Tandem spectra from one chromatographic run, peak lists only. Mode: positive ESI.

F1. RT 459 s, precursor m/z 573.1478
<productMz>223.0633 224.0691 225.0607 237.0791 238.0837 239.0761 299.0553 300.0676 301.0602 355.0750 357.0722 371.1048 372.0992 373.1005 374.0977 418.0413 505.1103 573.1474</productMz>
<I>0.01 0.01 0.01 0.03 0.02 0.02 0.01 0.01 0.02 0.01 0.01 0.02 0.01 0.02 0.01 0.01 0.01 1.00</I>

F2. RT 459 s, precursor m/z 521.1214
<productMz>149.0446 167.0550 190.9987 207.0342 209.0129 223.0639 224.0637 225.0437 226.0433 281.0517 299.0629 300.0616 301.0602 344.9767 359.0259 415.0373 416.0366 503.1084</productMz>
<I>0.23 0.22 0.08 0.14 0.10 0.59 0.13 0.40 0.09 0.12 1.00 0.23 0.16 0.10 0.09 0.15 0.09 0.08</I>

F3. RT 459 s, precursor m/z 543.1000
<productMz>149.0453 177.1128 194.9780 209.0293 223.0615 225.0408 226.0403 227.0404 284.0544 299.0569 300.0592 301.0649 302.0602 303.0678 402.9616 404.1633 508.0965 543.1010</productMz>
<I>0.02 0.02 0.02 0.02 0.04 0.05 0.02 0.04 0.02 0.03 0.03 0.04 0.02 0.02 0.02 0.02 0.02 1.00</I>

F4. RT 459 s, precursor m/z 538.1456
<productMz>149.0444 207.0316 209.0219 223.0637 224.0659 225.0442 281.0509 281.2914 282.2808 283.2868 284.0459 285.0042 299.0637 299.3044 300.0657 355.0689 417.0280 503.1103</productMz>
<I>0.16 0.25 0.14 1.00 0.27 0.68 0.28 0.24 0.77 0.14 0.13 0.14 0.86 0.58 0.24 0.13 0.11 0.17</I>

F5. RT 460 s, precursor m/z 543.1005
<productMz>209.0101 223.0632 225.0443 257.2375 270.9584 299.0446 300.0676 301.0635 319.1462 359.0258 360.9987 453.0062 523.1221 528.6185 540.2119 541.1241 541.1898 543.0997</productMz>
<I>0.02 0.03 0.02 0.01 0.01 0.01 0.03 0.01 0.01 0.02 0.01 0.02 0.01 0.02 0.02 0.02 0.03 1.00</I>

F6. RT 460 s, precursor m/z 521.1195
<productMz>149.0439 167.0547 207.0355 209.0107 223.0643 224.0678 225.0456 226.0423 239.0947 266.9973 281.0494 283.0286 299.0610 300.0673 344.9771 401.9881 415.0352 417.0400</productMz>
<I>0.21 0.09 0.24 0.14 0.74 0.14 0.55 0.13 0.15 0.16 0.10 0.20 1.00 0.23 0.17 0.09 0.27 0.10</I>

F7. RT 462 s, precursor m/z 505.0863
<productMz>91.0583 149.0470 165.0820 266.1215 299.0723 326.9588 327.9657 344.9822 345.9504 384.9547 400.9849 402.9673 403.9760 415.0304 418.9964 419.9986 489.0450 490.0659</productMz>
<I>0.27 0.48 0.15 0.15 0.18 0.20 0.22 0.52 0.17 0.18 0.97 0.67 0.20 0.22 1.00 0.56 0.32 0.16</I>

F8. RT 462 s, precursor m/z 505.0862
<productMz>91.0573 147.0642 149.0446 151.0267 167.0544 191.0120 207.0382 298.9048 299.0594 314.9208 344.9833 384.9531 385.9569 400.9775 402.9638 415.0405 418.9984 420.0026</productMz>
<I>0.21 0.15 0.22 0.17 0.38 0.15 0.20 0.18 0.24 0.14 0.20 0.26 0.16 0.21 0.68 0.21 1.00 0.30</I>

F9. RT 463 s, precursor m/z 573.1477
<productMz>107.9695 145.0238 151.0203 168.0398 224.0627 225.0409 237.0854 238.0781 302.0525 311.0007 417.0348 438.7592 531.5210 569.8558 570.1609 571.1808 571.4084 573.1454</productMz>
<I>0.06 0.03 0.03 0.04 0.04 0.04 0.04 0.04 0.03 0.04 0.04 0.03 0.04 0.04 0.07 0.31 0.04 1.00</I>

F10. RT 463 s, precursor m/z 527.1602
<productMz>75.0416 184.8847 185.0549 204.9220 211.0002 218.9352 225.0218 228.0198 268.2232 302.0592 326.9597 386.7498 431.0810 506.1025 524.4064 525.2019 525.4020 527.1667</productMz>
<I>0.07 0.06 0.07 0.09 0.07 0.05 0.05 0.05 0.07 0.11 0.09 0.06 0.09 0.07 0.06 0.10 0.06 1.00</I>

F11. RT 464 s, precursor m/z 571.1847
<productMz>209.9471 223.0659 225.0426 237.0761 238.0668 299.0637 311.1075 325.9901 357.0447 360.0272 361.0236 361.1439 372.1015 416.0342 429.0235 431.0896 432.0780 571.1859</productMz>
<I>0.02 0.03 0.02 0.07 0.02 0.04 0.02 0.03 0.03 0.03 0.06 0.02 0.03 0.03 0.02 0.11 0.03 1.00</I>

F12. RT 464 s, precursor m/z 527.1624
<productMz>147.0489 149.0467 180.9585 183.0054 207.0274 225.0371 225.0605 227.0348 284.8163 332.9713 357.9467 384.9039 406.9800 415.0318 509.4058 524.1949 525.1823 527.1590</productMz>
<I>0.08 0.08 0.09 0.07 0.09 0.12 0.12 0.13 0.06 0.07 0.07 0.07 0.08 0.06 0.07 0.11 0.09 1.00</I>

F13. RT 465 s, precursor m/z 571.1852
<productMz>75.0493 227.0423 237.0740 281.0542 299.0628 355.0668 356.0772 357.0460 359.0598 361.0257 361.9968 362.0287 401.0842 431.0867 432.0941 493.0708 569.2264 571.1862</productMz>
<I>0.01 0.01 0.02 0.01 0.02 0.03 0.02 0.02 0.02 0.05 0.01 0.01 0.01 0.08 0.01 0.01 0.02 1.00</I>

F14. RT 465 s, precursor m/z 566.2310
<productMz>147.0662 149.0445 225.0430 226.0475 227.0383 299.0617 324.9842 326.9836 341.0214 342.0218 344.9752 357.0436 359.0268 360.0304 361.0260 421.0020 429.0860 430.0914</productMz>
<I>0.21 0.28 0.24 0.12 0.09 0.13 0.10 0.10 0.14 0.10 0.10 0.28 1.00 0.19 0.24 0.14 0.82 0.30</I>

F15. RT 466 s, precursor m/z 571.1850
<productMz>96.0434 120.0799 190.8995 209.0158 223.0692 225.0462 226.0417 227.0483 238.0832 281.0499 300.0606 344.9895 361.0267 429.0964 430.1171 431.0849 521.8982 571.1837</productMz>
<I>0.07 0.07 0.07 0.07 0.07 0.07 0.07 0.06 0.07 0.08 0.08 0.06 0.08 0.09 0.07 0.19 0.09 1.00</I>

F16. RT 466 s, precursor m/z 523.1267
<productMz>81.0323 82.9461 149.0461 162.9048 223.0606 225.0454 226.0445 268.9674 283.0267 299.0623 300.0660 301.0510 303.0249 360.0344 380.1100 430.0923 463.3810 523.1231</productMz>
<I>0.07 0.06 0.12 0.06 0.29 0.23 0.11 0.09 0.10 0.23 0.13 0.17 0.10 0.15 0.06 0.08 0.06 1.00</I>

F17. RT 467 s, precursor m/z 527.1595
<productMz>91.0578 125.0266 184.0766 190.9162 216.0014 226.0454 266.9353 267.0036 279.9018 285.0089 357.0738 374.9359 384.9482 420.0782 492.0303 524.1253 525.1108 527.1598</productMz>
<I>0.03 0.04 0.03 0.06 0.08 0.03 0.03 0.03 0.03 0.08 0.04 0.04 0.05 0.05 0.04 0.08 0.09 1.00</I>

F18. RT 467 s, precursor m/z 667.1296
<productMz>87.9774 99.0768 118.9909 135.0597 184.8878 226.0482 299.0656 355.0493 355.0805 371.1058 405.9665 429.0762 613.0504 626.9758 664.1802 665.1602 665.2277 667.1318</productMz>
<I>0.11 0.09 0.09 0.09 0.14 0.12 0.14 0.11 0.12 0.09 0.12 0.09 0.08 0.09 0.18 0.12 0.08 1.00</I>

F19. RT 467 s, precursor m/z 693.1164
<productMz>207.0209 239.0979 284.8126 287.0079 299.0630 301.0613 327.9703 344.9756 345.9817 361.0275 639.0908 655.0543 689.2252 690.1682 690.2247 691.1454 691.2146 693.1147</productMz>
<I>0.01 0.02 0.01 0.01 0.02 0.02 0.01 0.02 0.01 0.01 0.01 0.01 0.01 0.01 0.01 0.02 0.04 1.00</I>

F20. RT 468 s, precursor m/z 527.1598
<productMz>80.9475 116.9734 168.0363 191.0241 206.9192 219.0422 227.0353 266.9916 284.8193 300.0608 357.0607 359.0643 359.8148 384.7399 400.9732 418.9946 525.1882 527.1579</productMz>
<I>0.05 0.06 0.06 0.08 0.05 0.05 0.08 0.06 0.05 0.06 0.05 0.05 0.05 0.08 0.06 0.05 0.11 1.00</I>

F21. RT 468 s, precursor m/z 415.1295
<productMz>214.9850 225.0118 250.9658 250.9868 252.9577 256.9386 268.0071 268.9753 269.9499 270.9947 278.9624 283.0308 285.0080 344.0541 355.0691 356.0711 357.0591 413.2837</productMz>
<I>0.12 0.13 0.21 0.15 0.11 0.12 0.26 0.30 0.13 0.11 0.13 0.13 1.00 0.13 0.61 0.20 0.25 0.15</I>

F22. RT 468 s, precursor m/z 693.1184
<productMz>221.0838 223.0608 227.0442 299.0587 301.0605 357.0710 417.0370 420.9970 431.0590 432.0752 639.0822 655.1255 690.1603 690.2257 691.1874 691.2291 691.4462 693.1163</productMz>
<I>0.01 0.03 0.01 0.01 0.02 0.01 0.01 0.01 0.02 0.01 0.01 0.01 0.01 0.01 0.01 0.01 0.01 1.00</I>

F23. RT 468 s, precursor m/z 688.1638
<productMz>223.0657 225.0445 237.0766 299.0607 344.9738 355.0687 357.0485 359.0297 371.1055 400.9909 415.0308 416.0379 431.0643 489.0572 490.0554 505.0888 637.0921 653.1097</productMz>
<I>0.82 0.53 0.45 1.00 0.38 0.60 0.35 0.39 0.52 0.34 0.59 0.51 0.36 0.58 0.45 0.40 0.42 0.46</I>

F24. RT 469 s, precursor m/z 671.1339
<productMz>149.0427 167.0543 209.0117 223.0640 225.0469 239.0995 285.0028 299.0656 344.9780 355.0756 356.0699 359.0278 400.9835 416.0261 418.9860 490.0549 668.1292 669.1307</productMz>
<I>0.39 0.31 0.33 0.52 1.00 0.43 0.27 0.41 0.57 0.61 0.35 0.48 0.32 0.31 0.37 0.47 0.43 0.27</I>

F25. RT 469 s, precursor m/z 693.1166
<productMz>149.0429 225.0475 239.0927 401.9908 402.9731 417.0385 419.9930 477.0137 480.9610 491.0468 491.0807 552.0247 640.0927 689.5082 690.2288 691.1611 691.1957 693.1178</productMz>
<I>0.01 0.01 0.01 0.01 0.01 0.01 0.01 0.01 0.01 0.02 0.01 0.01 0.01 0.01 0.01 0.02 0.01 1.00</I>

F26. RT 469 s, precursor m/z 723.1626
<productMz>85.1011 149.0462 215.9961 223.0606 237.0719 240.2368 282.0619 345.0601 417.9816 450.2696 480.9724 673.6824 708.2160 719.2574 720.2417 720.4877 721.2189 723.1649</productMz>
<I>0.03 0.04 0.06 0.08 0.03 0.03 0.03 0.03 0.03 0.03 0.03 0.03 0.05 0.04 0.06 0.05 0.21 1.00</I>

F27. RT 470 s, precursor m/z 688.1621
<productMz>207.0362 225.0386 226.0451 237.0799 239.0921 281.0476 297.0831 300.0558 344.9741 357.0431 402.9635 415.0370 416.0410 418.9987 419.9968 431.0636 489.0529 505.0867</productMz>
<I>0.43 0.80 0.59 0.94 0.67 0.43 0.59 0.48 0.50 0.48 0.48 1.00 0.56 0.67 0.45 0.52 0.65 0.46</I>

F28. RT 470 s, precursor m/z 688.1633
<productMz>149.0401 167.0531 223.0603 225.0432 239.0791 266.9951 283.0326 299.0623 355.0675 357.0466 359.0332 371.1059 400.9763 415.0381 419.0000 489.0518 637.0953 638.0884</productMz>
<I>0.37 0.29 0.83 1.00 0.29 0.42 0.27 0.76 0.46 0.31 0.29 0.48 0.43 0.47 0.39 0.57 0.34 0.27</I>

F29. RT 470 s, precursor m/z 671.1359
<productMz>149.0442 167.0570 225.0428 239.0915 281.0527 285.0069 299.0619 344.9749 355.0694 359.0278 372.1034 415.0422 418.9973 460.9333 460.9589 489.0570 491.0795 549.0306</productMz>
<I>0.32 0.36 0.38 0.38 0.24 0.54 1.00 0.25 0.67 0.32 0.28 0.46 0.71 0.25 0.31 0.44 0.27 0.41</I>

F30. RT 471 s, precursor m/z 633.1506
<productMz>114.0888 162.9718 169.0542 178.9024 205.0427 216.1696 259.1700 341.0234 356.0673 357.0539 455.7546 542.3261 571.1831 589.1261 630.1761 631.1577 631.1965 633.1492</productMz>
<I>0.03 0.03 0.03 0.02 0.03 0.03 0.02 0.03 0.03 0.03 0.03 0.03 0.04 0.03 0.03 0.11 0.05 1.00</I>

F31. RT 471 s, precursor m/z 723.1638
<productMz>151.0930 225.0461 226.0461 237.0723 264.0312 267.1129 284.8250 336.1060 356.0590 379.1937 455.1956 554.2340 555.7284 575.1356 591.3775 721.1473 721.2037 723.1654</productMz>
<I>0.05 0.06 0.04 0.07 0.04 0.05 0.05 0.05 0.05 0.04 0.05 0.04 0.04 0.05 0.04 0.07 0.32 1.00</I>

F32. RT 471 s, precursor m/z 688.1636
<productMz>167.0549 221.0838 223.0650 225.0494 239.0916 281.0522 285.0167 299.0603 344.9777 355.0741 357.0677 359.0258 371.1000 415.0335 445.1133 460.9524 550.0198 637.0917</productMz>
<I>0.85 0.34 0.97 1.00 0.53 0.32 0.44 0.77 0.58 0.36 0.54 0.50 0.45 0.66 0.32 0.42 0.56 0.50</I>

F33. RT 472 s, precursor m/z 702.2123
<productMz>167.0563 207.0306 223.0650 225.0432 266.9969 269.9788 281.0520 285.0078 297.0830 299.0612 355.0704 357.0667 359.0280 371.0987 372.0995 429.0899 430.0870 445.1211</productMz>
<I>0.20 0.28 0.58 1.00 0.23 0.14 0.26 0.57 0.32 0.62 0.55 0.14 0.26 0.75 0.42 0.29 0.16 0.31</I>

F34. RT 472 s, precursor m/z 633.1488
<productMz>149.0461 167.9841 207.0312 226.0414 248.9188 267.0063 270.0312 284.9977 302.0635 326.9842 373.8561 445.1275 490.8380 593.1370 619.5443 630.1747 631.1555 633.1528</productMz>
<I>0.04 0.04 0.05 0.05 0.04 0.05 0.05 0.05 0.05 0.05 0.05 0.04 0.04 0.05 0.05 0.06 0.11 1.00</I>

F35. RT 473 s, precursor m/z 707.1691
<productMz>223.0641 225.0435 226.0441 285.0102 297.0832 298.0832 299.0632 300.0634 301.0605 355.0698 356.0695 357.0695 371.1028 372.1030 373.1000 431.0867 447.1190 707.1695</productMz>
<I>0.02 0.03 0.01 0.01 0.01 0.01 0.02 0.01 0.02 0.02 0.01 0.03 0.03 0.02 0.03 0.02 0.01 1.00</I>

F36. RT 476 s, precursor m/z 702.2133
<productMz>207.0326 223.0635 225.0432 266.9997 281.0520 285.0095 297.0815 299.0624 300.0634 355.0704 356.0706 359.0287 371.1012 372.1012 429.0877 430.0881 445.1198 446.1201</productMz>
<I>0.17 0.56 0.62 0.20 0.22 0.43 0.26 0.70 0.15 0.77 0.19 0.27 1.00 0.31 0.38 0.17 0.36 0.16</I>

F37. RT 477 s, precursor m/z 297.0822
<productMz>180.9800 190.9786 191.0041 206.0135 209.1131 225.0445 225.0708 233.8954 233.9186 248.9918 252.9017 256.9178 267.0066 268.0007 281.0514 282.0584 283.0294 295.1086</productMz>
<I>0.36 0.40 0.34 0.48 0.47 1.00 0.60 0.66 0.47 0.47 0.50 0.40 0.55 0.38 0.53 0.38 0.71 0.52</I>

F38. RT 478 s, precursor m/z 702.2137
<productMz>207.0324 223.0638 225.0433 266.9980 285.0102 286.0110 297.0841 299.0617 355.0695 356.0722 357.0690 359.0284 371.0988 372.1021 373.0959 429.0894 430.0890 445.1215</productMz>
<I>0.21 0.60 0.61 0.25 0.44 0.18 0.36 0.83 0.71 0.19 0.24 0.24 1.00 0.26 0.21 0.46 0.29 0.45</I>

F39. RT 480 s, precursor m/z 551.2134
<productMz>115.9632 195.0667 225.0407 237.9819 249.0108 250.9199 267.1162 296.2628 299.0613 303.0282 311.3071 355.0927 400.9809 429.0891 472.4882 472.9911 527.9896 551.2161</productMz>
<I>0.05 0.04 0.05 0.05 0.04 0.04 0.05 0.05 0.06 0.04 0.06 0.05 0.05 0.05 0.06 0.05 0.08 1.00</I>

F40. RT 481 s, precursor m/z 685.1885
<productMz>149.0459 223.0639 225.0446 226.0434 286.0115 297.0845 299.0594 341.0168 355.0727 356.0719 357.0669 359.0312 360.0305 371.1000 372.1003 429.0904 430.0952 445.1263</productMz>
<I>0.29 0.50 0.70 0.20 0.28 0.19 0.43 0.19 0.90 0.35 0.24 0.42 0.23 0.44 0.23 1.00 0.31 0.29</I>

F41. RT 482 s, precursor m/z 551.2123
<productMz>116.9148 153.0767 211.0123 225.0497 245.9353 265.9425 280.2695 287.2577 296.2631 313.2958 345.0083 357.0750 362.0398 371.1059 384.7356 404.9802 471.9926 551.2141</productMz>
<I>0.03 0.03 0.03 0.03 0.03 0.03 0.03 0.02 0.06 0.03 0.02 0.04 0.02 0.03 0.03 0.03 0.03 1.00</I>

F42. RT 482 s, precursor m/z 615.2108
<productMz>172.0443 255.0882 267.1222 285.0093 294.9061 327.2900 344.9789 346.9572 356.0798 359.0354 361.0244 402.9865 417.0349 440.7180 612.2109 613.1935 613.2408 615.2112</productMz>
<I>0.05 0.05 0.05 0.05 0.05 0.07 0.08 0.05 0.08 0.06 0.05 0.05 0.18 0.05 0.10 0.13 0.16 1.00</I>

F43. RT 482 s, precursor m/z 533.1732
<productMz>167.0548 268.9757 275.0938 283.2888 296.9258 326.9671 327.9631 341.0131 342.9942 344.9770 345.9759 346.9762 359.0146 379.0478 415.0340 416.0340 417.0412 431.0627</productMz>
<I>0.16 0.13 0.07 0.08 0.12 0.17 0.11 0.13 0.09 0.72 0.22 0.15 0.19 0.09 1.00 0.33 0.17 0.12</I>

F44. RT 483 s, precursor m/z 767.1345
<productMz>149.0420 224.0574 239.1024 285.0112 285.0578 299.0618 372.0959 402.9831 417.0627 420.9995 508.6013 551.1691 566.0721 582.1232 690.1912 761.9028 765.2388 767.1363</productMz>
<I>0.05 0.02 0.03 0.02 0.02 0.03 0.03 0.03 0.03 0.04 0.03 0.03 0.03 0.03 0.03 0.04 0.10 1.00</I>

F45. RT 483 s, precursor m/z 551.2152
<productMz>116.9504 127.9778 167.0541 178.1568 207.1202 227.0302 237.0927 239.1049 281.0524 281.2910 359.0232 418.9681 420.0023 457.9542 489.0806 491.0354 528.9853 551.2156</productMz>
<I>0.11 0.10 0.09 0.09 0.09 0.10 0.10 0.13 0.11 0.10 0.13 0.10 0.11 0.11 0.10 0.11 0.13 1.00</I>

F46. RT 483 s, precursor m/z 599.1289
<productMz>92.0665 96.9222 105.0676 143.0579 149.0487 195.0006 227.0282 249.1648 273.9162 298.0864 359.0250 371.1818 384.7954 489.0536 504.0842 505.1059 597.1952 599.1213</productMz>
<I>0.11 0.09 0.09 0.10 0.20 0.09 0.13 0.09 0.09 0.20 0.17 0.10 0.11 0.09 0.11 0.09 0.17 1.00</I>

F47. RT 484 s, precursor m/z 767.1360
<productMz>87.9791 210.9809 214.9838 223.0606 297.0769 299.0633 347.9655 355.0829 373.0946 415.0388 429.0838 432.0747 449.1343 649.2039 708.1718 765.1694 765.2232 767.1357</productMz>
<I>0.04 0.04 0.05 0.07 0.04 0.09 0.04 0.04 0.04 0.04 0.04 0.04 0.05 0.04 0.04 0.12 0.18 1.00</I>

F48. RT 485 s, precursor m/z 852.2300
<productMz>207.0322 223.0638 225.0437 267.0002 281.0516 285.0113 297.0810 299.0620 300.0660 355.0700 356.0722 357.0681 371.0994 372.1002 373.0950 429.0898 445.1224 808.0000</productMz>
<I>0.17 0.66 0.60 0.18 0.21 0.33 0.42 0.65 0.17 1.00 0.41 0.20 0.57 0.27 0.19 0.39 0.23 0.17</I>

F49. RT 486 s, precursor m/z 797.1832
<productMz>87.0554 223.0569 225.0449 237.0792 299.0635 300.0672 341.0142 355.0742 356.0767 359.0223 360.0339 371.0977 372.0990 373.0979 431.0848 462.8289 795.2242 797.1797</productMz>
<I>0.05 0.10 0.06 0.11 0.10 0.05 0.04 0.07 0.05 0.04 0.07 0.10 0.17 0.06 0.04 0.04 0.14 1.00</I>

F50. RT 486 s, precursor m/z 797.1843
<productMz>178.9706 225.0431 237.0794 285.0132 297.0717 355.0624 356.0698 371.0970 442.6855 445.1301 446.1169 492.8983 504.0858 624.7448 694.9356 793.2418 795.2219 797.1833</productMz>
<I>0.07 0.10 0.15 0.09 0.06 0.09 0.07 0.08 0.06 0.06 0.11 0.06 0.12 0.08 0.06 0.06 0.16 1.00</I>

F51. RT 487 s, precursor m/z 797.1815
<productMz>190.9032 237.0770 269.9837 281.0480 298.0814 299.0659 300.0675 326.9802 355.0744 359.0302 371.1078 372.0989 429.0839 445.1225 504.0972 508.1050 795.2112 797.1834</productMz>
<I>0.04 0.03 0.02 0.02 0.04 0.04 0.03 0.02 0.07 0.02 0.06 0.02 0.02 0.03 0.02 0.02 0.05 1.00</I>

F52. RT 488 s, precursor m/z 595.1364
<productMz>207.0318 209.0121 223.0643 225.0424 226.0437 266.9985 281.0514 282.0527 283.0332 285.0100 297.0831 298.0815 299.0620 300.0636 301.0591 355.0707 356.0690 357.0666</productMz>
<I>0.12 0.09 0.38 0.49 0.10 0.15 0.23 0.07 0.10 0.12 0.36 0.08 1.00 0.21 0.14 0.46 0.14 0.09</I>

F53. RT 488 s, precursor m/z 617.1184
<productMz>209.0286 223.0624 225.0431 226.0443 227.0369 267.0018 269.0035 283.0483 297.0821 299.0661 300.0667 301.0568 355.0685 356.0777 357.0664 359.0648 373.0977 617.1185</productMz>
<I>0.02 0.03 0.07 0.05 0.04 0.02 0.02 0.02 0.03 0.05 0.03 0.07 0.03 0.02 0.04 0.02 0.02 1.00</I>

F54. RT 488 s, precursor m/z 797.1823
<productMz>105.0704 151.0179 184.8906 220.0601 225.0467 237.0771 239.0781 285.0126 321.2458 355.0654 356.0729 371.0760 372.1070 373.0984 429.0823 794.2614 795.2208 797.1889</productMz>
<I>0.03 0.04 0.06 0.05 0.07 0.05 0.04 0.05 0.04 0.06 0.06 0.04 0.07 0.06 0.11 0.04 0.18 1.00</I>

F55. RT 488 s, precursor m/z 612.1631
<productMz>191.0025 207.0309 208.0369 209.0103 223.0646 225.0428 226.0430 227.0315 266.9980 281.0501 283.0331 285.0076 297.0829 299.0628 300.0630 301.0552 355.0698 356.0678</productMz>
<I>0.10 0.27 0.08 0.16 0.43 0.89 0.18 0.13 0.22 0.30 0.18 0.12 0.36 1.00 0.19 0.08 0.47 0.10</I>

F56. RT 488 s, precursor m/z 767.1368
<productMz>99.0780 108.0853 179.0083 184.8828 197.0151 214.9821 234.1739 283.0340 476.9946 487.4447 490.0571 569.0829 618.8792 748.3557 752.6049 765.2156 765.3217 767.1339</productMz>
<I>0.04 0.03 0.03 0.03 0.07 0.03 0.04 0.03 0.03 0.03 0.04 0.04 0.03 0.04 0.04 0.21 0.04 1.00</I>

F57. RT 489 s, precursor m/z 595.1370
<productMz>207.0324 209.0122 223.0640 224.0640 225.0433 226.0432 266.9990 281.0513 283.0333 285.0101 297.0829 298.0834 299.0624 300.0625 301.0593 355.0699 356.0703 357.0675</productMz>
<I>0.11 0.07 0.40 0.08 0.37 0.06 0.10 0.27 0.08 0.09 0.42 0.10 1.00 0.25 0.12 0.60 0.19 0.12</I>

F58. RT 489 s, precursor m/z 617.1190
<productMz>191.0018 207.0344 208.0337 209.0287 223.0634 224.0617 225.0448 226.0439 227.0411 297.0817 298.0865 299.0635 300.0624 301.0594 355.0684 356.0668 357.0685 617.1182</productMz>
<I>0.01 0.01 0.01 0.01 0.03 0.01 0.05 0.02 0.03 0.01 0.01 0.03 0.03 0.03 0.01 0.01 0.03 1.00</I>

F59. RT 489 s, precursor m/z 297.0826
<productMz>179.0045 191.0024 192.9789 207.0337 209.0098 223.0293 225.0445 227.0284 229.0111 248.9897 265.0232 266.0257 266.9975 267.9978 281.0487 283.0312 284.0306 285.0274</productMz>
<I>0.10 0.17 0.14 0.18 0.28 0.17 0.35 0.15 0.12 0.34 0.44 0.11 0.89 0.15 0.69 1.00 0.19 0.13</I>

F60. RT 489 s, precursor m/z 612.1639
<productMz>207.0322 223.0645 224.0657 225.0432 226.0441 266.9972 281.0507 283.0309 285.0092 297.0828 298.0832 299.0620 300.0625 301.0589 355.0702 356.0710 357.0658 371.1020</productMz>
<I>0.28 0.60 0.10 0.80 0.21 0.14 0.34 0.12 0.20 0.53 0.14 1.00 0.26 0.17 0.60 0.20 0.13 0.18</I>

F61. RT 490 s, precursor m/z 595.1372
<productMz>207.0317 209.0117 223.0637 224.0639 225.0434 226.0444 266.9992 281.0511 283.0327 285.0103 297.0828 298.0835 299.0622 300.0623 301.0607 355.0701 356.0705 357.0681</productMz>
<I>0.13 0.10 0.45 0.08 0.45 0.08 0.13 0.28 0.09 0.12 0.41 0.11 1.00 0.24 0.13 0.67 0.22 0.13</I>

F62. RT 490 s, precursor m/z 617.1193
<productMz>207.0310 223.0637 224.0658 225.0440 226.0444 227.0388 286.0107 287.0082 297.0825 298.0836 299.0659 300.0645 301.0595 355.0684 356.0689 357.0695 358.0677 617.1182</productMz>
<I>0.01 0.04 0.01 0.06 0.02 0.02 0.01 0.01 0.02 0.01 0.05 0.04 0.05 0.02 0.01 0.04 0.01 1.00</I>

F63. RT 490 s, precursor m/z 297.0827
<productMz>190.9996 206.0177 209.0108 223.0266 225.0435 226.0439 227.0251 228.9919 248.9889 249.9899 265.0192 266.0213 266.9986 267.9977 268.9983 281.0515 282.0561 283.0303</productMz>
<I>0.59 0.16 0.78 0.29 0.85 0.19 0.34 0.14 0.83 0.23 0.72 0.22 0.76 0.35 0.27 1.00 0.36 0.84</I>

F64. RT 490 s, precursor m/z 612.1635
<productMz>207.0316 209.0119 223.0643 224.0635 225.0430 226.0416 266.9987 281.0514 285.0101 297.0826 298.0829 299.0626 300.0631 301.0597 355.0697 356.0704 357.0680 371.1003</productMz>
<I>0.18 0.11 0.86 0.13 0.81 0.13 0.14 0.21 0.19 0.55 0.10 1.00 0.26 0.11 0.70 0.23 0.14 0.18</I>

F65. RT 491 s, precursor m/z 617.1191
<productMz>207.0321 209.0140 223.0649 224.0636 225.0443 226.0444 227.0440 283.0460 285.0170 297.0834 299.0691 300.0644 301.0590 355.0695 356.0736 357.0688 358.0704 617.1188</productMz>
<I>0.02 0.01 0.05 0.02 0.06 0.04 0.04 0.01 0.02 0.03 0.03 0.03 0.04 0.03 0.02 0.05 0.02 1.00</I>

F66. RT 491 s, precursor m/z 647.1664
<productMz>223.0634 225.0468 226.0422 237.0781 238.0797 239.0777 285.0113 287.0084 299.0635 300.0616 301.0592 355.0719 356.0702 357.0680 371.1002 372.1006 373.1008 647.1653</productMz>
<I>0.02 0.02 0.01 0.05 0.02 0.03 0.02 0.02 0.03 0.01 0.03 0.03 0.02 0.05 0.03 0.02 0.04 1.00</I>

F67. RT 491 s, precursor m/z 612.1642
<productMz>149.0458 207.0333 209.0119 223.0640 224.0668 225.0428 226.0433 266.9993 281.0500 285.0107 297.0819 299.0620 300.0642 301.0595 355.0695 356.0690 357.0703 371.1006</productMz>
<I>0.14 0.22 0.12 0.67 0.15 1.00 0.19 0.15 0.20 0.22 0.42 0.78 0.19 0.17 0.82 0.24 0.16 0.27</I>

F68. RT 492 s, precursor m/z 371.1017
<productMz>91.0565 167.0578 178.9655 207.0368 240.9491 250.9649 266.0216 266.9992 268.9789 281.0495 283.0323 285.0087 286.0148 287.0096 299.0641 355.0683 356.0681 357.0683</productMz>
<I>0.33 0.09 0.06 0.06 0.07 0.06 0.06 0.37 0.21 0.11 0.14 1.00 0.08 0.10 0.22 0.76 0.22 0.16</I>

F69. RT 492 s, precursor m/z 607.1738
<productMz>149.0465 163.0589 167.0561 181.0711 207.0324 223.0630 225.0429 226.0414 237.0794 238.0833 266.9969 283.0331 285.0089 299.0640 311.0985 355.0702 371.1013 385.1170</productMz>
<I>0.19 0.38 0.18 1.00 0.18 0.23 0.57 0.13 0.58 0.14 0.14 0.18 0.18 0.61 0.39 0.33 0.13 0.17</I>

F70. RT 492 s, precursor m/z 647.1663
<productMz>223.0649 225.0432 237.0804 238.0791 239.0784 299.0639 300.0623 301.0578 355.0703 356.0697 357.0695 358.0703 371.0993 372.1020 373.1027 431.0879 447.1199 647.1662</productMz>
<I>0.02 0.01 0.05 0.02 0.03 0.02 0.01 0.01 0.03 0.03 0.05 0.02 0.02 0.02 0.05 0.01 0.01 1.00</I>

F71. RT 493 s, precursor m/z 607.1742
<productMz>163.0599 167.0550 181.0717 223.0624 225.0449 237.0787 238.0839 239.0798 281.0538 283.0331 297.0854 299.0575 311.0938 355.0739 359.0333 385.1201 604.1696 605.1798</productMz>
<I>0.71 0.21 1.00 0.28 0.51 0.33 0.25 0.23 0.25 0.22 0.22 0.44 0.35 0.38 0.25 0.30 0.39 0.42</I>

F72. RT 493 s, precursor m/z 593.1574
<productMz>149.0453 167.0521 209.0122 223.0666 225.0435 226.0465 239.0956 266.9988 281.0485 283.0326 285.0096 299.0623 300.0626 344.9825 355.0700 356.0710 357.0643 418.9950</productMz>
<I>0.27 0.11 0.15 0.25 0.45 0.16 0.25 0.23 0.18 0.17 0.31 0.72 0.21 0.12 1.00 0.24 0.14 0.14</I>

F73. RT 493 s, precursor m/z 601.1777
<productMz>124.0870 223.0563 224.0628 226.0455 229.1453 283.0290 284.8153 287.0081 300.0623 301.0586 356.0663 358.0653 360.0711 361.0254 431.0757 539.3646 599.1597 601.1717</productMz>
<I>0.05 0.07 0.11 0.14 0.05 0.12 0.08 0.08 0.12 0.06 0.06 0.08 0.06 0.07 0.09 0.06 0.64 1.00</I>

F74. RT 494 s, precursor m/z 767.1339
<productMz>148.0654 172.0045 195.0002 196.9639 223.0641 225.0372 239.0945 259.1210 297.0826 328.9905 342.7726 355.0804 391.2051 709.1731 764.1852 764.2675 765.2240 767.1373</productMz>
<I>0.05 0.04 0.06 0.04 0.04 0.05 0.04 0.05 0.04 0.05 0.05 0.05 0.04 0.04 0.08 0.06 0.21 1.00</I>

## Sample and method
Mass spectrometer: maXis
This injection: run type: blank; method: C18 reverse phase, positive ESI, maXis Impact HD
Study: HMP cultures full set
Repository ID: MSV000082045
